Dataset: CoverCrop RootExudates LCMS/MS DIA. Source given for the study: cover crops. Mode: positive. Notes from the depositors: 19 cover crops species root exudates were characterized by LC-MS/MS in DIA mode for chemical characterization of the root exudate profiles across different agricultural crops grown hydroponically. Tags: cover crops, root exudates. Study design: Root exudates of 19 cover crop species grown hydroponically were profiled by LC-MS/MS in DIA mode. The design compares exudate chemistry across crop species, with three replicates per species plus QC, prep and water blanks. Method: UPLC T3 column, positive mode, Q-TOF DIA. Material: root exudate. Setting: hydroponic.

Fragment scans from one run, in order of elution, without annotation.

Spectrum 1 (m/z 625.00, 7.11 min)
91.055:26 149.024:25 207.066:22 211.111:52 227.106:20 240.233:29 283.170:20 351.157:100 353.173:35 366.205:19 380.295:29 392.258:21 451.296:95 452.300:29 481.306:47 485.280:24 523.315:23 587.173:19

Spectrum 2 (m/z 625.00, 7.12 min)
91.054:15 149.024:23 207.066:17 211.112:42 227.107:17 283.169:15 310.180:16 313.181:15 339.157:16 351.157:100 352.160:21 353.172:31 380.294:28 392.258:17 451.295:30 481.306:19 485.280:43 587.174:14

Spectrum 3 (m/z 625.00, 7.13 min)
149.024:19 207.066:16 211.112:30 227.107:17 265.159:13 283.170:13 310.180:14 313.184:14 339.158:17 351.157:100 352.161:20 353.172:26 380.295:21 392.259:13 451.100:15 485.280:49 486.283:16 532.284:12

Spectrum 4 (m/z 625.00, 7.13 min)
149.023:20 207.066:16 211.112:25 227.107:26 265.158:13 283.170:15 313.187:17 339.157:21 351.157:100 352.160:21 353.172:25 378.279:15 380.295:16 451.100:16 485.280:49 486.283:14 532.285:36 532.786:17

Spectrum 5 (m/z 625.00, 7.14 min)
149.024:22 207.066:20 211.112:23 227.107:54 256.264:24 265.159:16 283.170:15 313.188:24 339.157:27 351.157:100 352.161:21 353.172:28 378.279:50 451.100:17 485.280:39 532.285:86 532.787:44 533.288:15

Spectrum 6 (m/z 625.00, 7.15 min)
149.024:18 207.066:17 211.112:19 227.107:75 256.264:34 296.201:20 297.186:13 313.190:27 319.131:28 339.158:20 351.157:61 353.173:25 378.279:99 379.283:26 485.280:19 532.285:100 532.787:50 533.288:18

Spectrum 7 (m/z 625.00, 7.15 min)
149.024:10 207.066:11 211.112:15 227.107:59 256.264:21 263.083:10 296.201:22 297.188:11 304.108:11 313.187:18 319.131:43 339.157:10 351.157:24 353.173:16 378.279:100 379.282:28 532.285:56 532.786:28

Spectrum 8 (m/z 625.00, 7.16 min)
165.071:10 211.112:14 227.107:51 256.264:13 263.083:10 296.201:21 297.191:12 304.107:16 313.185:16 319.131:63 320.136:13 337.177:13 351.157:13 353.174:14 378.279:100 379.282:26 532.285:31 532.787:17

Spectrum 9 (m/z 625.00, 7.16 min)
165.071:13 207.066:12 209.097:13 211.112:21 227.107:52 296.201:20 297.188:15 304.107:25 310.181:12 313.186:24 315.197:16 319.131:90 320.134:18 337.178:23 353.174:20 378.280:100 379.283:27 532.286:18

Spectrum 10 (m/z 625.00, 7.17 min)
165.071:20 197.096:14 207.066:15 209.097:20 211.112:33 227.107:60 296.201:16 297.186:21 304.107:25 310.180:18 313.186:35 315.198:29 319.131:100 320.134:19 337.178:47 353.173:30 378.279:73 379.283:19

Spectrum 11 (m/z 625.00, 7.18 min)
149.024:20 165.071:35 197.096:25 207.067:26 209.097:35 211.112:55 227.107:100 297.185:37 304.108:23 313.186:60 315.196:45 319.131:94 337.178:92 338.182:20 341.172:32 353.171:47 378.280:52 554.298:38

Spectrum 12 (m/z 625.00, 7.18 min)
165.070:35 197.096:30 207.067:28 209.097:36 211.113:55 227.107:93 297.186:36 313.185:55 315.196:46 319.131:41 337.178:94 341.173:66 353.169:51 378.280:21 421.258:29 554.298:100 554.800:51 555.301:21

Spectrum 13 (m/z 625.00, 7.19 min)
165.071:19 189.091:17 197.097:19 209.097:21 211.112:31 214.254:26 227.107:52 240.232:15 297.185:19 313.184:31 315.196:23 337.178:45 341.173:70 353.168:31 421.257:21 554.298:100 554.800:54 555.300:21

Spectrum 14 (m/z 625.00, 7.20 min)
165.071:15 189.091:18 197.097:18 207.067:15 209.097:17 211.112:24 214.254:36 227.107:37 313.184:28 337.178:25 341.173:93 342.176:17 353.169:27 402.336:22 421.257:16 554.299:100 554.801:52 555.301:21

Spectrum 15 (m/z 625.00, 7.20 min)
189.091:19 197.097:14 207.067:14 211.113:18 214.254:40 227.107:23 265.160:15 313.182:21 317.211:19 341.173:100 342.176:18 353.170:21 376.264:12 402.337:28 485.301:19 554.299:63 554.801:35 555.302:13

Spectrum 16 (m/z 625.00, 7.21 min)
189.090:21 211.113:17 214.253:33 227.107:17 265.160:16 301.217:20 313.181:21 317.211:42 341.173:100 342.176:20 353.171:19 376.264:19 402.336:25 485.302:46 513.267:39 543.343:20 554.298:37 554.800:17

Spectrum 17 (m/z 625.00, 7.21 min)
189.091:18 211.112:18 214.254:25 301.216:19 313.181:24 317.212:83 341.173:89 353.173:20 376.264:23 402.338:18 403.224:19 451.296:21 485.301:68 486.304:20 513.268:100 514.272:24 543.343:30 554.299:20

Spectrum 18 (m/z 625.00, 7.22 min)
211.112:15 299.199:11 313.182:18 317.211:80 318.215:17 341.172:36 353.172:14 376.264:12 391.275:14 403.223:11 451.295:16 485.301:41 486.305:13 495.322:22 513.268:100 514.271:24 539.212:12 543.342:19

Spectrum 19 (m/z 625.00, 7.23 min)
207.066:12 211.112:16 299.194:19 313.181:21 317.211:81 318.215:17 327.195:13 341.173:19 353.173:17 451.295:14 485.301:26 495.322:25 513.267:100 514.271:25 539.210:12 543.344:12 576.312:24 576.812:13

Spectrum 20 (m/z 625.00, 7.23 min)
155.073:16 207.066:19 211.112:27 229.122:16 299.192:53 313.181:35 317.212:86 327.196:24 353.172:27 367.137:19 453.173:19 495.320:30 513.268:100 514.271:23 573.293:16 576.311:83 576.812:46 577.316:23

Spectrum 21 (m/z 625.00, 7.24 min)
207.066:16 211.112:25 281.101:16 299.191:71 313.181:30 317.211:36 327.195:17 353.173:25 361.240:46 367.137:16 376.264:23 453.174:24 495.320:15 513.268:42 573.293:16 576.311:100 576.813:57 577.314:23

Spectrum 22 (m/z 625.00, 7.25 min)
207.066:12 211.112:18 281.100:15 299.193:63 300.198:11 313.181:19 346.217:13 353.172:16 361.240:100 362.244:26 367.139:14 376.264:45 377.266:13 396.290:16 453.174:22 576.311:59 576.813:34 577.315:13

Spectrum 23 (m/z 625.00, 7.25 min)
211.112:9 281.100:9 299.194:30 300.200:6 313.181:10 346.217:13 353.173:8 361.240:100 362.244:27 367.142:9 376.264:47 377.267:13 378.278:8 396.290:21 397.294:6 453.174:13 576.311:16 576.813:10

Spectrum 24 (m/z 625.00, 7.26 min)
207.068:5 211.113:8 281.100:6 299.196:17 313.181:7 346.217:13 353.173:6 361.241:100 362.244:27 367.146:9 376.264:46 377.267:12 378.279:10 396.290:25 397.294:7 453.174:10 569.257:14 576.311:6

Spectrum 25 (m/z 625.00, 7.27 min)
207.066:5 211.112:8 279.171:4 299.198:12 313.181:8 346.217:13 353.174:7 361.241:100 362.244:27 367.149:12 376.264:46 377.267:12 378.278:11 396.290:32 397.294:9 453.174:6 569.258:37 570.261:10

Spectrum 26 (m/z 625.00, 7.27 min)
211.112:11 242.285:9 299.200:10 313.180:10 346.217:13 353.173:9 361.240:100 362.244:26 367.150:16 376.264:47 377.267:13 378.278:13 396.290:32 397.294:9 495.128:9 569.257:69 570.261:18 598.325:8

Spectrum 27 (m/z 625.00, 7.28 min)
211.112:9 242.284:9 313.180:10 346.217:13 353.173:9 361.240:100 362.244:27 367.152:11 376.263:48 377.267:13 378.278:10 396.289:16 465.282:8 495.126:26 569.257:55 570.260:15 598.324:17 598.825:9

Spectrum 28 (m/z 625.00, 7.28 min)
211.112:5 313.180:6 346.217:13 353.173:6 361.240:100 362.244:26 367.152:4 376.264:47 377.268:13 378.277:5 465.282:9 495.127:35 496.130:8 505.335:5 569.257:21 570.260:6 598.324:13 598.827:8

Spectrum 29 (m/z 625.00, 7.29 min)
211.112:4 279.169:4 313.180:4 320.204:4 346.216:13 353.173:4 361.240:100 361.433:4 362.244:27 376.264:48 377.267:13 465.283:9 495.126:41 496.130:10 505.335:5 569.256:7 598.324:9 598.826:5

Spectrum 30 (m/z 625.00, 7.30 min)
211.112:5 223.110:3 279.169:4 313.180:4 341.173:4 346.217:13 353.173:3 361.240:100 361.433:4 362.244:26 376.264:49 377.267:13 465.289:9 495.126:49 496.130:12 499.296:4 505.334:8 598.324:6
